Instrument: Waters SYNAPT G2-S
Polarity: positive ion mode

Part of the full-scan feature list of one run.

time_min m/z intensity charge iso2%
2.13 248.126 1.6e3 - -
2.19 382.110 2.6e3 - -
2.19 343.132 2.2e3 - -
2.19 143.084 2.0e3 - -
2.19 177.090 2.0e3 - -
2.19 121.064 2.0e3 - -
2.19 274.105 2.0e3 - -
2.27 161.059 2.4e3 - -
2.27 419.090 1.8e3 - -
2.33 467.148 1.7e3 - -
2.41 233.078 2.6e3 - -
2.41 224.027 2.4e3 - -
2.41 473.194 2.0e3 - -
2.41 293.098 2.0e3 - -
2.41 328.115 1.9e3 - -
2.41 179.105 1.9e3 - -
2.47 441.168 1.9e3 - -
2.47 453.133 1.4e3 - -
2.47 195.099 1.2e3 - -
2.47 273.108 1.1e3 - -
2.53 283.149 2.6e3 - -
2.53 277.103 2.5e3 - -
2.53 219.136 2.4e3 - -
2.53 235.094 2.2e3 - -
2.53 403.096 2.0e3 - -
2.53 415.150 1.8e3 - -
2.53 145.064 1.2e3 - -
2.53 275.086 1.0e3 - -
2.61 281.134 2.7e3 - -
2.61 261.070 2.3e3 - -
2.61 187.109 2.3e3 - -
2.61 301.116 2.1e3 - -
2.61 121.100 2.1e3 - -
2.61 457.165 1.9e3 - -
2.61 237.108 1.8e3 - -
2.61 259.093 1.6e3 - -
2.61 317.096 1.3e3 - -
2.61 229.084 1.3e3 - -
2.61 205.121 1.2e3 - -
2.61 243.061 1.1e3 - -
2.61 321.130 1.1e3 - -
2.61 332.108 8.3e2 - -
2.67 371.127 2.5e3 - -
2.67 439.153 1.8e3 - -
2.67 316.115 8.9e2 - -
2.75 221.152 2.1e3 - -
2.75 447.120 1.2e3 - -
2.75 201.954 1.2e3 - -
2.75 379.169 1.1e3 - -
2.75 155.084 9.7e2 - -
2.75 367.169 8.6e2 - -
2.75 261.108 8.4e2 - -
2.75 245.115 7.6e2 - -
2.81 445.162 2.0e3 - -
2.81 339.139 1.9e3 - -
2.81 280.114 1.4e3 - -
2.81 341.154 1.4e3 - -
2.81 325.159 1.2e3 - -
2.81 445.106 1.1e3 - -
2.81 183.114 1.0e3 - -
2.81 335.143 1.0e3 - -
2.89 207.136 2.0e3 - -
2.89 161.131 1.0e3 - -
2.89 203.141 8.2e2 - -
2.95 297.164 1.9e3 - -
2.95 374.250 1.3e3 - -
3.01 327.104 2.5e3 - -
3.01 551.240 2.5e3 - -
3.01 279.155 1.1e3 - -
3.01 315.117 8.6e2 - -
3.01 199.110 6.9e2 - -
3.09 201.125 2.4e3 - -
3.09 339.175 1.5e3 - -
3.09 355.133 1.5e3 - -
3.09 251.089 1.3e3 - -
3.09 243.063 1.2e3 - -
3.09 453.204 1.0e3 - -
3.09 408.129 9.9e2 - -
3.09 417.112 9.4e2 - -
3.09 305.134 9.0e2 - -
3.09 185.130 8.4e2 - -
3.09 231.064 5.5e2 - -
3.15 219.100 2.1e3 - -
3.23 405.111 2.3e3 - -
3.23 257.115 2.1e3 - -
3.23 252.121 1.7e3 - -
3.23 265.139 1.6e3 - -
3.23 249.146 1.2e3 - -
3.23 109.100 9.2e2 - -
3.23 329.098 6.5e2 - -
3.29 241.140 1.6e3 - -
3.29 187.110 8.2e2 - -
3.37 197.127 2.0e3 - -
3.37 273.165 1.2e3 - -
3.37 429.109 9.3e2 - -
3.43 229.139 1.4e3 - -
3.43 333.243 1.3e3 - -
3.43 393.146 7.7e2 - -
3.43 243.136 5.0e2 - -
3.49 316.208 1.7e3 - -
3.49 385.111 1.6e3 - -
3.49 369.115 6.5e2 - -
3.57 231.059 2.2e3 - -
3.57 304.155 1.9e3 - -
3.57 269.098 1.9e3 - -
3.57 225.124 8.3e2 - -
3.57 259.130 6.3e2 - -
3.57 187.125 5.1e2 - -
3.57 235.167 4.5e2 - -
3.57 188.936 3.3e2 - -
3.62 191.141 2.0e3 - -
3.62 163.111 1.9e3 - -
3.62 372.233 1.6e3 - -
3.62 289.099 1.4e3 - -
3.62 394.193 1.2e3 - -
3.62 195.099 4.6e2 - -
3.62 185.095 3.3e2 - -
3.70 189.090 2.1e3 - -
3.70 193.049 8.6e2 - -
3.70 221.044 7.6e2 - -
3.70 115.038 4.5e2 - -
3.70 150.913 3.9e2 - -
3.76 233.115 2.4e3 - -
3.76 114.970 8.7e2 - -
3.76 152.984 6.1e2 - -
3.76 223.905 5.4e2 - -
3.84 263.088 2.3e3 - -
3.84 421.106 2.1e3 - -
3.84 355.170 1.8e3 - -
3.84 443.148 1.7e3 - -
3.84 447.120 4.7e2 - -
3.90 423.124 1.3e3 - -
3.96 136.930 1.1e3 - -
3.96 277.107 6.1e2 - -
4.04 297.128 1.7e3 - -
4.04 489.157 4.1e2 - -
4.10 481.200 4.9e2 - -
4.10 214.916 4.5e2 - -
4.10 193.915 4.1e2 - -
4.17 469.164 1.8e3 - -
4.17 397.144 1.7e3 - -
4.17 221.114 1.2e3 - -
4.17 279.153 1.2e3 - -
4.17 175.146 7.6e2 - -
4.17 153.090 7.2e2 - -
4.17 303.074 6.1e2 - -
4.17 357.150 5.6e2 - -
4.17 281.097 5.5e2 - -
4.17 515.205 5.3e2 - -
4.17 263.161 4.8e2 - -
4.17 323.143 3.8e2 - -
4.23 129.068 1.3e3 - -
4.23 124.955 4.7e2 - -
4.23 199.147 4.5e2 - -
4.31 231.136 2.6e3 - -
4.31 105.069 2.5e3 - -
4.31 249.146 2.2e3 - -
4.31 257.114 2.1e3 - -
4.31 163.110 1.9e3 - -
4.31 123.079 1.8e3 - -
4.31 165.127 1.5e3 - -
4.31 159.115 1.5e3 - -
4.31 143.085 1.5e3 - -
4.31 205.120 1.4e3 - -
4.31 232.995 1.3e3 - -
4.31 132.080 1.3e3 - -
4.31 223.130 1.2e3 - -
4.31 187.110 9.9e2 - -
4.31 499.211 8.4e2 - -
4.31 109.101 7.5e2 - -
4.31 189.126 7.3e2 - -
4.31 155.084 6.7e2 - -
4.31 207.136 6.6e2 - -
4.31 199.110 6.4e2 - -
4.31 113.940 6.1e2 - -
4.31 123.043 5.5e2 - -
4.31 159.079 4.5e2 - -
4.37 370.103 1.8e3 - -
4.37 289.100 1.5e3 - -
4.37 173.095 1.4e3 - -
4.37 251.092 8.4e2 - -
4.37 442.088 5.4e2 - -
4.37 317.132 4.4e2 - -
4.37 307.149 3.9e2 - -
4.37 317.100 2.6e2 - -
4.43 233.150 1.3e3 - -
4.43 333.127 1.0e3 - -
4.51 147.116 2.2e3 - -
4.51 301.160 1.9e3 - -
4.51 387.158 1.5e3 - -
4.51 431.124 8.4e2 - -
4.51 203.066 5.7e2 - -
4.51 179.916 5.3e2 - -
4.51 152.985 4.0e2 - -
4.51 302.074 4.0e2 - -
4.51 425.172 2.8e2 - -
4.57 265.141 2.5e3 - -
4.57 265.102 2.5e3 - -
4.57 148.111 1.8e3 - -
4.57 193.131 8.4e2 - -
